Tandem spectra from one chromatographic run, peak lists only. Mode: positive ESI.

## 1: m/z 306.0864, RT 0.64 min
59.061 27
71.050 38
82.990 108
83.050 103
97.005 22
101.060 35
117.010 134
119.071 22
135.021 27
146.060 11
147.020 59
165.031 185
183.042 688
184.045 25
201.052 81
229.002 543
230.006 13
243.017 11
247.013 32
261.028 1000
262.032 41
265.024 56
306.086 270

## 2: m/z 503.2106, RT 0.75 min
59.061 32
74.097 27
86.097 29
88.113 40
93.019 14
102.092 12
104.107 66
125.000 12
130.159 11
146.060 12
184.073 89
188.070 60
205.068 147
205.096 19
321.131 1000
322.134 112
325.118 15

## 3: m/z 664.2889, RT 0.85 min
59.061 20
89.060 12
209.107 16
227.118 15
237.102 17
238.109 25
239.116 12
251.118 13
253.133 26
269.128 42
271.107 20
279.112 17
285.123 14
297.123 771
298.127 76
299.138 72
565.245 15
583.255 1000
584.258 244

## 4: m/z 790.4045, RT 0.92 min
57.071 25
71.050 57
83.050 104
101.060 51
175.015 402
176.018 17
181.026 13
227.046 26
231.078 69
275.068 108
331.130 797
332.134 79
387.193 1000
388.196 122
404.220 16

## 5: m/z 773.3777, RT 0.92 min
57.071 35
71.050 89
83.050 156
101.060 68
175.015 663
176.019 26
181.026 17
227.046 48
231.078 99
275.067 137
276.071 11
331.130 1000
332.133 97
387.193 902
388.196 105

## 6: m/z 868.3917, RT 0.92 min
71.050 33
83.050 167
88.113 54
97.005 22
101.060 37
117.010 147
147.020 46
147.117 11
165.031 35
175.015 337
181.026 77
227.046 47
231.078 63
275.068 107
313.120 23
321.028 42
331.130 833
332.133 80
369.181 12
377.091 188
378.094 12
387.193 710
388.197 90
409.118 141
433.153 312
434.157 37
465.180 1000
466.184 142

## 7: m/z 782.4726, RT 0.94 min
57.071 14
70.066 28
88.076 77
102.092 43
184.073 22
256.263 288
257.267 32
274.275 12
300.291 21
318.300 1000
319.303 135

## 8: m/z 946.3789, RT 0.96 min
83.050 57
84.081 31
98.901 28
117.010 53
147.022 36
175.015 153
181.026 43
275.068 47
286.066 28
331.130 411
377.093 176
387.193 209
409.118 54
409.171 36
433.153 326
465.181 1000
466.183 71
536.040 33
921.221 40
925.752 32
944.117 150

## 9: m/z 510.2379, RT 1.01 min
57.071 39
59.061 16
71.050 14
83.050 146
97.005 17
101.060 19
117.010 205
147.021 77
165.031 49
175.015 240
181.026 91
184.073 45
227.047 46
231.078 49
241.064 10
275.067 79
313.119 22
321.029 43
331.130 560
332.134 55
369.183 53
377.091 220
387.192 246
387.233 14
388.198 17
395.100 23
409.117 76
433.154 416
434.157 46
451.164 44
465.180 1000
466.185 131
493.214 12
510.237 193

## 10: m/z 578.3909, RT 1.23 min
60.082 27
86.097 133
104.107 30
125.000 65
184.073 1000
185.077 33
502.330 10
520.340 244
521.343 40

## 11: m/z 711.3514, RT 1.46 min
59.061 1000
60.065 10
74.097 187
104.108 24
711.353 259

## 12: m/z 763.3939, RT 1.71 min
63.902 22
64.961 21
67.035 20
71.012 24
83.050 29
96.089 22
125.107 36
147.117 39
174.158 24
337.024 129
369.180 29
497.400 29
525.181 42
581.242 212
582.247 31
616.179 48
618.204 28
637.305 179
682.364 1000
683.367 191
721.256 33
722.259 52
739.279 28

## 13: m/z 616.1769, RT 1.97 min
59.061 28
89.060 21
133.086 15
169.923 13
207.997 13
303.851 12
497.142 19
498.151 241
499.154 74
510.794 14
514.557 14
537.100 16
557.163 481
558.168 101
616.176 1000

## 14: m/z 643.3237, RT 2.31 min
59.061 331
89.060 38
177.111 16
240.125 13
271.144 43
299.139 1000
300.144 78
465.231 13
498.151 100
506.428 12
571.177 131
605.224 13

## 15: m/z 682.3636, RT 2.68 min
57.071 28
59.061 34
83.050 68
87.110 23
147.117 64
197.063 30
337.023 56
393.086 46
449.150 118
581.245 172
637.304 1000
638.307 229
682.363 505

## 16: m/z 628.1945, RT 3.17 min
61.011 40
73.047 739
74.047 22
91.058 1000
92.057 24
114.074 36
149.045 89
167.055 211
223.063 576
224.064 65
225.043 629
226.043 58
227.023 40
266.999 50
268.977 78
281.050 106
283.030 81
285.009 829
286.009 99
297.083 113
299.061 637
300.061 88
303.021 50
324.987 24
341.018 34
355.069 853
356.070 156
359.028 238
360.028 43
371.101 871
372.101 194
373.082 49
429.088 129
430.092 29
445.121 150
446.121 39

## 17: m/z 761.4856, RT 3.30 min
57.962 19
59.061 62
86.097 48
91.930 35
179.107 101
184.073 327
219.174 1000
220.179 126
236.101 28
299.063 35
300.065 40
380.932 32
409.956 31

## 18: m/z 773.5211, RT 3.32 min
59.061 386
64.895 47
66.881 46
66.951 45
163.111 76
184.073 229
219.174 1000
220.177 75
240.077 51
401.704 55
523.551 52
553.568 52
583.405 55
773.522 390

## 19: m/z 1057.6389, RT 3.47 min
99.851 26
107.049 118
163.111 261
219.174 266
220.176 26
241.062 1000
242.067 36
335.104 52
391.165 241
447.230 385
448.236 33
520.182 40
523.563 29
682.286 60
788.336 213
789.333 32
844.400 33
1057.639 880

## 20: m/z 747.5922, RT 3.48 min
59.061 13
184.074 7
219.175 17
220.179 7
407.294 21
441.339 5
463.323 6
481.330 38
747.592 1000

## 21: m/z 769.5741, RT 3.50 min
59.061 48
71.956 6
85.864 6
91.917 6
104.993 8
163.015 7
180.918 7
184.074 8
193.247 7
329.243 152
330.249 11
343.259 8
429.275 100
430.280 8
462.328 9
463.321 83
503.315 32
535.981 7
633.838 9
651.943 8
769.573 1000

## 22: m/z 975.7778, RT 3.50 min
327.226 188
328.230 13
407.298 28
670.544 145
671.539 1000
672.542 282
975.777 187

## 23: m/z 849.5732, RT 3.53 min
59.061 67
78.014 11
91.936 15
163.112 68
175.218 13
184.074 23
203.143 29
219.174 1000
220.178 75
266.115 20
350.171 463
351.174 57
437.183 14
444.676 16
512.281 17
545.795 14
555.331 17
568.338 237
569.338 20
786.501 70
849.570 178

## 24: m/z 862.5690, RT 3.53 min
107.049 107
108.025 46
123.041 53
129.102 57
163.112 271
179.960 49
184.073 84
219.174 1000
862.574 84

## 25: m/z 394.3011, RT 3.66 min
57.071 22
59.061 1000
71.086 49
80.948 19
87.110 12
88.937 13
89.060 13
91.929 27
139.967 14
149.023 181
150.026 134
151.028 103
195.044 15
202.126 13
281.171 25
282.173 16
353.024 17
376.262 20
394.301 883

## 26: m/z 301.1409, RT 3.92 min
80.948 12
87.103 14
90.977 21
91.936 19
102.092 12
106.065 84
164.920 58
186.913 15
283.176 16
293.809 16
301.141 1000

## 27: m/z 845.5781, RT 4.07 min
59.061 48
68.990 38
73.029 40
98.076 33
130.076 33
163.112 194
179.106 684
184.073 40
203.143 47
204.262 38
218.195 37
219.174 1000
220.178 63
255.085 34
364.188 49
486.727 36
572.771 41
681.010 35
688.391 61
752.218 40
845.581 573

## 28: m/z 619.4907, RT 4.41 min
59.061 101
337.235 32
339.214 9
339.250 490
340.254 57
619.492 1000

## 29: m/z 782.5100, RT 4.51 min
57.071 14
59.061 23
161.096 34
184.074 17
203.143 78
217.158 131
219.174 1000
220.178 64
260.164 444
261.167 16
303.170 106
346.175 150
564.342 112
565.344 18
782.510 113

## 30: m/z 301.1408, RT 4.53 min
59.061 13
90.977 25
106.065 67
164.920 65
301.141 1000

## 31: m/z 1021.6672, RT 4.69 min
80.949 1000
88.088 28
119.144 36
344.005 37
377.442 41
493.350 466
494.352 75
551.308 332

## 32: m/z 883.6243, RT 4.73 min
67.989 35
80.948 51
102.120 30
127.112 75
219.175 40
277.310 46
301.141 143
327.253 155
349.236 65
413.266 1000
414.268 146
493.349 876
493.413 60
494.352 174
546.355 35

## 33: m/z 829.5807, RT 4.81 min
91.928 40
162.982 29
186.099 28
203.141 33
219.174 1000
220.178 60
305.757 30
829.586 368

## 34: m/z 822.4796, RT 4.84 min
66.937 11
152.007 78
179.107 58
184.074 25
201.089 16
217.049 14
219.174 137
241.155 17
257.151 20
358.174 15
370.176 19
373.370 16
386.170 23
459.076 14
822.484 1000

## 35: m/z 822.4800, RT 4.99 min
59.061 64
187.994 26
191.780 28
217.977 26
219.175 134
386.169 62
410.366 36
720.034 36
749.013 31
783.957 35
822.481 1000

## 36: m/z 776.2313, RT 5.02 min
61.011 34
73.047 764
91.058 1000
149.045 151
167.055 291
223.063 301
225.043 427
226.043 37
239.094 37
266.998 56
268.977 76
281.051 126
283.030 107
285.009 698
286.010 66
297.082 136
299.061 844
300.062 120
303.020 43
324.986 37
342.997 45
344.979 41
355.069 658
356.070 112
359.028 427
360.028 73
371.101 634
372.101 128
373.079 46
415.036 37
429.088 230
430.089 63
445.120 246
446.120 62
503.106 100
504.108 37

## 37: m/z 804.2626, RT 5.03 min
73.029 48
73.048 89
77.886 56
90.977 64
91.058 109
184.074 144
203.143 72
219.174 1000
220.177 776
221.181 262
223.064 70
278.770 58
299.063 110
355.073 117
371.101 133
413.268 145
503.114 89
529.627 76
621.101 68
680.220 65
719.789 63

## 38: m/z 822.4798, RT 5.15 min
58.032 39
59.061 200
93.118 46
106.080 45
219.175 97
249.844 49
269.048 56
385.873 52
469.397 55
516.448 59
608.096 50
628.234 60
644.631 51
822.480 1000

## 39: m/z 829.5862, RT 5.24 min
86.097 256
90.977 54
125.000 102
184.073 1000
216.058 54
219.175 263
245.935 49
282.046 61
295.349 51

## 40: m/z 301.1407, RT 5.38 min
69.092 13
80.948 18
82.945 15
90.977 27
91.936 16
102.092 23
106.065 72
112.099 16
133.945 18
164.920 111
179.810 14
301.141 1000

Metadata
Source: Homo sapiens
Study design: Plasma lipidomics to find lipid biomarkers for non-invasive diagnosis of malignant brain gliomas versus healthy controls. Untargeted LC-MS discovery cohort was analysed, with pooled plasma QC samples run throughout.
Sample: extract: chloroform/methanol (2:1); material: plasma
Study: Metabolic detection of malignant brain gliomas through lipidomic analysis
